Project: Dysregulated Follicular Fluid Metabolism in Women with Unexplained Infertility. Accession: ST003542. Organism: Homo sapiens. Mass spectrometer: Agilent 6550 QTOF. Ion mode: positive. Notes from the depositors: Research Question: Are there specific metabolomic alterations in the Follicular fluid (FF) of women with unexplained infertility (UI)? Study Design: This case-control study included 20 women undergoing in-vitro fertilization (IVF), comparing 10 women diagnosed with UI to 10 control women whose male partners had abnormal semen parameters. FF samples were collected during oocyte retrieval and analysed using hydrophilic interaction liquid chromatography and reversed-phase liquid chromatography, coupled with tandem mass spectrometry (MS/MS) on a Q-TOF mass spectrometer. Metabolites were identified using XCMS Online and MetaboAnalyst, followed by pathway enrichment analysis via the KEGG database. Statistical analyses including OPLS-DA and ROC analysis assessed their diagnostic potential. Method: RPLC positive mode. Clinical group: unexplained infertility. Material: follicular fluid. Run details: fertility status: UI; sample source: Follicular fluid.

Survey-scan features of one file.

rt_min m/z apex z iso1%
10.26 662.4773 3.5e3 - -
10.26 416.4044 3.4e3 - -
10.26 476.4055 3.4e3 - -
10.26 634.4492 2.7e3 - -
10.26 107.0847 2.7e3 - -
10.26 219.1732 2.6e3 - -
10.32 444.4017 7.6e3 - -
10.32 223.1674 7.6e3 - -
10.32 610.5001 7.5e3 1 54
10.32 615.4547 7.5e3 - -
10.32 337.3427 7.0e3 - -
10.32 435.3451 6.6e3 - -
10.32 589.4416 6.3e3 - -
10.32 554.4736 6.2e3 - -
10.32 546.4316 6.2e3 - -
10.32 277.2143 6.1e3 - -
10.32 529.4200 5.7e3 - -
10.32 311.1829 5.7e3 - -
10.32 652.5553 5.3e3 - -
10.32 463.3751 5.0e3 - -
10.32 161.1311 4.9e3 - -
10.32 123.1159 4.8e3 - -
10.32 608.4820 4.6e3 - -
10.32 263.0798 4.6e3 - -
10.32 487.4115 4.6e3 - -
10.32 149.1312 4.3e3 - -
10.32 457.3605 4.3e3 - -
10.32 645.4897 3.9e3 - -
10.32 426.3615 3.8e3 - -
10.32 111.0798 3.7e3 - -
10.32 504.4352 3.7e3 - -
10.32 221.1519 3.5e3 - -
10.32 571.4307 3.4e3 - -
10.32 461.3925 3.4e3 - -
10.32 153.1264 3.2e3 - -
10.32 130.1580 3.2e3 - -
10.32 368.2779 2.8e3 - -
10.32 151.1106 2.7e3 - -
10.38 109.1006 7.4e3 - -
10.38 603.5155 7.0e3 - -
10.38 600.5145 5.6e3 - -
10.38 415.2097 5.5e3 - -
10.38 433.3282 5.4e3 - -
10.38 135.1160 5.4e3 - -
10.38 147.1159 4.8e3 - -
10.38 133.1004 3.9e3 - -
10.38 502.4063 3.6e3 - -
10.38 175.1469 3.6e3 - -
10.38 179.1054 3.2e3 - -
10.38 137.1316 3.0e3 - -
10.38 490.4576 2.8e3 - -
10.43 597.4447 7.1e3 1 59
10.43 531.4341 7.0e3 - -
10.43 233.1516 6.5e3 - -
10.43 510.4463 6.2e3 - -
10.43 676.4544 6.0e3 - -
10.43 502.4424 5.6e3 - -
10.43 588.4415 5.1e3 - -
10.43 688.4979 4.8e3 - -
10.43 493.3457 4.6e3 - -
10.43 191.1782 4.3e3 - -
10.43 445.4028 3.7e3 - -
10.43 690.5105 3.4e3 - -
10.43 159.1561 3.4e3 - -
10.49 616.4762 7.5e3 - -
10.49 606.5043 6.8e3 - -
10.49 453.3992 6.6e3 - -
10.49 469.3599 5.9e3 - -
10.49 469.3253 5.9e3 - -
10.49 395.3640 5.8e3 - -
10.49 458.4168 5.6e3 1 49
10.49 670.5579 5.5e3 - -
10.49 351.2046 4.9e3 - -
10.49 555.4368 4.0e3 - -
10.49 626.4576 3.9e3 - -
10.49 487.4500 3.5e3 - -
10.55 610.5311 6.9e3 - -
10.55 582.5042 6.1e3 1 47
10.55 672.5684 5.8e3 - -
10.55 536.4635 5.3e3 - -
10.55 530.2297 5.3e3 - -
10.55 553.4829 5.3e3 - -
10.55 255.2306 5.0e3 - -
10.55 580.4395 4.8e3 - -
10.55 461.2694 4.8e3 - -
10.55 601.4760 4.5e3 - -
10.55 399.3543 4.0e3 - -
10.55 606.4493 3.8e3 - -
10.55 434.2714 3.6e3 - -
10.55 272.2564 2.6e3 - -
10.60 536.4986 7.7e3 - -
10.60 530.4732 6.2e3 - -
10.60 661.5241 6.1e3 - -
10.60 630.5594 5.2e3 - -
10.60 654.5562 5.0e3 - -
10.60 531.4727 4.9e3 - -
10.60 526.4778 4.8e3 - -
10.60 356.2409 4.5e3 - -
10.60 755.4797 4.3e3 - -
10.60 844.6088 4.1e3 - -
10.60 556.4873 3.9e3 - -
10.60 137.0953 3.7e3 - -
10.60 411.3590 3.4e3 - -
10.65 630.4913 7.1e3 1 55
10.65 583.4106 7.0e3 - -
10.65 644.5075 6.4e3 1 47
10.65 264.2665 6.0e3 - -
10.65 680.5725 5.6e3 - -
10.65 500.4644 5.4e3 - -
10.65 581.5200 4.8e3 - -
10.65 581.4495 4.7e3 - -
10.65 590.5065 4.1e3 - -
10.65 554.5546 3.6e3 - -
10.65 554.5075 3.5e3 - -
10.65 698.5851 3.4e3 - -
10.70 584.5190 7.0e3 1 46
10.70 558.5029 6.4e3 - -
10.70 502.4876 5.5e3 - -
10.70 909.4620 4.8e3 - -
10.70 911.4646 4.4e3 - -
10.70 632.5022 3.6e3 - -
10.70 552.4219 3.3e3 - -
10.70 396.4170 2.9e3 - -
10.70 634.4813 2.9e3 - -
10.76 566.4076 7.3e3 - -
10.76 711.5364 7.0e3 1 56
10.76 672.5374 6.8e3 - -
10.76 549.4071 6.6e3 1 46
10.76 609.5541 6.5e3 - -
10.76 814.5536 6.4e3 1 52
10.76 828.4324 6.3e3 1 52
10.76 658.5221 5.9e3 1 59
10.76 551.4202 5.6e3 - -
10.76 586.4330 5.1e3 - -
10.76 841.4662 4.7e3 - -
10.76 816.5714 3.4e3 - -
10.76 739.5143 3.4e3 - -
10.76 514.4784 3.0e3 - -
10.76 528.4929 2.9e3 - -
10.76 227.1992 2.8e3 - -
10.76 835.4525 2.6e3 - -
10.80 685.5603 6.3e3 - -
10.80 723.0451 5.8e3 - -
10.80 777.4935 5.7e3 - -
10.80 610.5415 4.9e3 - -
10.80 838.5519 4.7e3 - -
10.80 548.5350 3.8e3 - -
10.80 560.4162 3.4e3 - -
10.80 371.2604 2.9e3 - -
10.80 793.4685 2.8e3 - -
10.80 840.5667 2.8e3 - -
10.85 686.5564 7.2e3 - -
10.85 746.5066 6.6e3 - -
10.85 670.4369 5.4e3 - -
10.85 796.5398 5.3e3 - -
10.85 800.5736 5.2e3 1 60
10.85 770.5069 4.8e3 - -
10.85 586.5289 4.8e3 - -
10.85 551.5462 4.6e3 - -
10.85 612.5477 4.4e3 - -
10.85 466.4944 4.0e3 - -
10.85 822.5588 3.8e3 - -
10.85 299.3035 3.4e3 - -
10.85 124.9992 3.3e3 - -
10.85 563.5463 3.1e3 - -
10.85 842.5851 2.7e3 - -
10.85 824.5743 2.7e3 - -
10.85 623.5005 2.0e3 - -
10.89 638.5671 6.0e3 1 45
10.89 662.5657 5.3e3 - -
10.89 838.5050 5.0e3 1 48
10.89 309.3241 4.5e3 - -
10.89 379.3522 4.2e3 - -
10.89 862.5047 3.4e3 - -
10.89 624.6344 3.3e3 - -
10.89 750.0407 1.8e3 - -
10.89 801.6376 1.6e3 - -
10.95 551.3256 4.3e3 - -
10.95 826.5862 4.2e3 1 58
10.95 664.5815 3.7e3 - -
10.95 599.4986 3.5e3 - -
10.95 854.5646 3.2e3 1 59
10.95 832.4886 1.7e3 - -
10.95 602.5744 1.7e3 - -
10.95 337.2716 1.5e3 - -
11.02 575.4984 6.0e3 - -
11.02 494.5255 3.4e3 - -
11.02 790.0409 1.6e3 - -
11.02 778.0428 1.2e3 - -
11.02 802.0418 1.1e3 - -
11.02 844.5249 9.4e2 - -
11.06 628.5949 2.6e3 - -
11.06 442.3502 2.0e3 - -
11.06 398.7590 2.0e3 2 50
11.06 410.7591 1.2e3 - -
11.06 696.5877 1.0e3 - -
11.06 859.5230 7.8e2 - -
11.06 615.5696 7.4e2 - -
11.11 281.2248 4.2e3 1 25
11.11 438.4996 3.2e3 - -
